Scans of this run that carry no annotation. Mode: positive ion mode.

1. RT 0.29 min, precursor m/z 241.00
90.042 / 4%; 103.077 / 5%; 199.848 / 4%; 209.060 / 16%; 213.993 / 100%
223.977 / 62%; 232.004 / 76%; 232.842 / 4%; 236.733 / 5%

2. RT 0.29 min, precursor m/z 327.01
98.985 / 100%; 174.993 / 56%; 251.001 / 23%; 327.009 / 3%

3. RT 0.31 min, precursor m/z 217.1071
64.919 / 1%; 83.050 / 1%; 85.065 / 1%; 89.061 / 7%; 101.061 / 2%
111.045 / 21%; 129.055 / 8%; 130.033 / 3%; 155.071 / 31%; 173.081 / 48%
174.086 / 2%; 195.975 / 2%; 199.098 / 6%; 201.112 / 2%; 217.107 / 100%

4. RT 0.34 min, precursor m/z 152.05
58.066 / 12%; 59.074 / 12%; 89.061 / 11%; 93.071 / 1%; 125.917 / 1%
152.048 / 100%

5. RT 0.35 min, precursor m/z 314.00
91.055 / 100%; 92.058 / 11%; 149.024 / 54%; 150.027 / 9%; 205.087 / 5%
272.971 / 47%

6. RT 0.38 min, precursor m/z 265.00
223.978 / 48%; 241.988 / 100%; 256.004 / 34%

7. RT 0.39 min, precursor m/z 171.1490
72.045 / 20%; 83.086 / 5%; 89.072 / 46%; 101.061 / 2%; 111.045 / 1%
171.150 / 100%

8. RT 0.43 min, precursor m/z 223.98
89.060 / 6%; 113.106 / 6%; 149.024 / 100%; 177.055 / 54%; 178.059 / 7%
196.968 / 8%; 212.858 / 9%; 223.978 / 10%

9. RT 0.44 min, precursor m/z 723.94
446.949 / 2%; 464.958 / 55%; 465.955 / 7%; 473.959 / 100%; 474.027 / 3%
474.956 / 3%; 687.929 / 3%; 696.927 / 25%

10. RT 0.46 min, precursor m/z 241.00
87.056 / 3%; 89.061 / 6%; 101.060 / 5%; 112.961 / 4%; 115.044 / 4%
129.004 / 3%; 209.060 / 9%; 212.800 / 4%; 213.993 / 100%; 223.978 / 61%
232.004 / 68%

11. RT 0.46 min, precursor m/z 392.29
57.071 / 11%; 71.087 / 23%; 72.090 / 2%; 113.133 / 3%; 141.114 / 8%
142.118 / 3%; 149.024 / 100%; 150.027 / 14%; 167.034 / 28%; 168.038 / 4%
279.161 / 4%

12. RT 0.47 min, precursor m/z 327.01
98.985 / 100%; 174.993 / 75%; 251.001 / 29%; 327.008 / 5%

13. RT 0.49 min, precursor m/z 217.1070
59.051 / 1%; 89.060 / 5%; 101.060 / 3%; 111.045 / 16%; 129.055 / 6%
130.033 / 3%; 147.066 / 2%; 155.071 / 34%; 173.082 / 51%; 174.085 / 2%
199.097 / 7%; 217.107 / 100%

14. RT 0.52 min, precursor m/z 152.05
58.066 / 11%; 59.074 / 16%; 69.948 / 1%; 89.061 / 11%; 90.064 / 1%
152.048 / 100%

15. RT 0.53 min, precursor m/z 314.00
91.055 / 100%; 92.058 / 12%; 149.024 / 53%; 150.027 / 7%; 205.087 / 4%
272.970 / 50%

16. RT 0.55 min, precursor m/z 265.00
223.977 / 44%; 237.992 / 2%; 241.988 / 100%; 256.004 / 35%

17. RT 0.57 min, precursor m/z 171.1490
72.045 / 19%; 83.087 / 5%; 89.072 / 46%; 101.060 / 2%; 171.150 / 100%

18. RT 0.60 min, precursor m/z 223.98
89.061 / 7%; 149.024 / 100%; 150.027 / 9%; 167.994 / 9%; 177.055 / 50%
178.059 / 11%; 223.979 / 11%

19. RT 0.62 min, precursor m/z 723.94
223.979 / 2%; 464.960 / 56%; 465.953 / 8%; 473.960 / 100%; 687.922 / 2%
696.928 / 25%

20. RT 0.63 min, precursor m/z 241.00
67.928 / 3%; 80.957 / 3%; 193.174 / 3%; 209.060 / 14%; 213.993 / 100%
223.978 / 56%; 232.004 / 69%

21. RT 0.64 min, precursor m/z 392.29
57.071 / 12%; 71.087 / 21%; 113.133 / 3%; 141.114 / 8%; 142.118 / 4%
149.024 / 100%; 150.027 / 16%; 167.034 / 29%; 168.038 / 5%; 279.161 / 4%

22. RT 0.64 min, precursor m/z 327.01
98.985 / 100%; 174.993 / 72%; 251.001 / 30%; 327.007 / 3%

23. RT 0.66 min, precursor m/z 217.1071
83.015 / 1%; 89.061 / 3%; 101.060 / 6%; 111.045 / 21%; 129.055 / 12%
130.032 / 2%; 155.071 / 32%; 173.081 / 50%; 199.097 / 8%; 217.107 / 100%

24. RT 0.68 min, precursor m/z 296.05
59.050 / 4%; 64.049 / 4%; 72.089 / 3%; 87.044 / 5%; 88.077 / 15%
101.061 / 5%; 103.112 / 4%; 117.112 / 4%; 184.020 / 100%; 225.094 / 5%
240.083 / 54%; 241.085 / 5%; 250.988 / 18%; 269.036 / 7%

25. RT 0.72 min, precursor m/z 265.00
223.978 / 46%; 237.994 / 2%; 241.988 / 100%; 256.004 / 31%

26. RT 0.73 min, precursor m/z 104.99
58.066 / 72%; 60.082 / 100%

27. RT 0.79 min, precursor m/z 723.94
241.987 / 3%; 260.150 / 2%; 446.949 / 7%; 464.896 / 3%; 464.959 / 53%
465.954 / 9%; 473.959 / 100%; 474.953 / 2%; 687.930 / 6%; 696.931 / 19%

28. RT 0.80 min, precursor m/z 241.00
50.047 / 3%; 51.917 / 2%; 59.050 / 3%; 69.071 / 3%; 78.978 / 2%
98.061 / 3%; 147.102 / 3%; 209.060 / 5%; 213.993 / 100%; 223.978 / 50%
232.004 / 50%

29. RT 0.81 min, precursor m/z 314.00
91.055 / 100%; 92.058 / 10%; 149.024 / 52%; 150.027 / 6%; 205.086 / 4%
272.971 / 50%

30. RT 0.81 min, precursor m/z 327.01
98.985 / 100%; 174.993 / 57%; 251.001 / 21%; 327.007 / 3%

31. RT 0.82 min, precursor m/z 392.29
57.071 / 10%; 71.087 / 24%; 72.090 / 3%; 113.133 / 3%; 141.114 / 10%
142.118 / 5%; 149.024 / 100%; 150.027 / 16%; 167.034 / 29%; 168.038 / 5%
279.161 / 4%

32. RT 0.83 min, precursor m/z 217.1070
54.955 / 1%; 83.050 / 2%; 89.061 / 6%; 101.061 / 3%; 111.045 / 21%
129.055 / 11%; 147.916 / 2%; 155.071 / 37%; 164.888 / 2%; 173.081 / 46%
174.085 / 2%; 199.097 / 7%; 212.877 / 2%; 217.107 / 100%

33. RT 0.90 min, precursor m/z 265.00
223.978 / 46%; 241.988 / 100%; 256.004 / 32%

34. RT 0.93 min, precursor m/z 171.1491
55.055 / 1%; 72.045 / 22%; 83.087 / 5%; 89.072 / 46%; 101.061 / 1%
109.102 / 1%; 171.150 / 100%

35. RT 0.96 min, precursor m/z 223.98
59.050 / 7%; 76.882 / 5%; 88.115 / 5%; 116.033 / 6%; 149.024 / 100%
150.028 / 6%; 177.055 / 37%; 192.979 / 6%; 196.966 / 7%; 223.978 / 10%

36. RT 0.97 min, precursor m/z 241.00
58.967 / 2%; 76.948 / 2%; 82.971 / 2%; 103.076 / 3%; 134.090 / 3%
173.950 / 3%; 209.060 / 17%; 213.993 / 100%; 223.978 / 53%; 232.004 / 66%

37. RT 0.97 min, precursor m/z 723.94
446.949 / 3%; 464.960 / 47%; 465.954 / 4%; 473.959 / 100%; 532.955 / 2%
696.929 / 17%

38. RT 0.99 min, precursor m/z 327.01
98.985 / 100%; 174.993 / 55%; 251.001 / 23%; 327.010 / 3%

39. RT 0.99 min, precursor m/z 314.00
91.055 / 100%; 92.059 / 11%; 149.024 / 53%; 150.027 / 8%; 205.086 / 4%
272.971 / 56%

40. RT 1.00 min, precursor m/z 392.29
57.071 / 11%; 71.087 / 22%; 113.133 / 3%; 141.114 / 8%; 142.118 / 3%
149.024 / 100%; 150.027 / 16%; 167.034 / 30%; 168.038 / 4%; 279.160 / 3%

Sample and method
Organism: Avena barbata
Mass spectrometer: Q Exactive
Preparation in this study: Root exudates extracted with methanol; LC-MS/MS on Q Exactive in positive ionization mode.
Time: 12 weeks
Extract: methanol
Method: positive mode, MS/MS, Q Exactive
Setting: hydroponic culture
Material: root exudate
Title: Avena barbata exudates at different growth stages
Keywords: Plant exudates, LCMS, Avena
Accession: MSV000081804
